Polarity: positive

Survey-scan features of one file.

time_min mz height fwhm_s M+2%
5.56 520.030 2.0e1 9 -
5.56 368.112 2.0e1 6 -
5.56 156.995 1.4e1 11 -
5.56 185.927 1.2e1 14 -
5.58 222.099 1.0e1 7 -
5.58 105.033 7.8e0 7 -
5.59 126.974 9.4e0 7 -
5.59 116.974 8.8e0 6 -
5.61 100.962 2.1e1 10 -
5.61 128.956 2.0e1 17 -
5.63 130.968 2.9e1 7 -
5.63 311.173 1.4e1 4 -
5.63 181.926 1.1e1 7 -
5.63 113.942 9.2e0 7 -
5.65 552.027 1.4e1 9 -
5.65 102.507 1.4e1 21 -
5.65 118.970 7.1e0 5 -
5.66 521.179 2.0e1 5 -
5.66 182.967 1.9e1 4 -
5.66 516.195 1.6e1 10 -
5.70 158.004 1.5e1 9 -
5.71 243.893 9.4e0 6 -
5.71 112.020 9.4e0 9 -
5.75 458.216 1.6e1 13 -
5.75 159.967 1.4e1 23 -
5.75 102.510 1.3e1 29 -
5.76 114.968 2.1e1 7 -
5.76 126.972 1.5e1 10 -
5.76 255.864 4.1e0 8 -
5.78 153.966 1.5e1 10 -
5.78 116.969 1.1e1 12 -
5.80 252.867 6.8e0 7 -
5.82 112.958 2.1e1 14 -
5.82 1309.820 1.4e1 6 -
5.82 1310.054 1.1e1 10 -
5.82 270.870 8.1e0 12 -
5.82 272.872 7.1e0 7 -
5.85 128.954 2.0e1 9 -
5.85 118.964 1.4e1 7 -
5.87 108.965 2.2e1 27 -
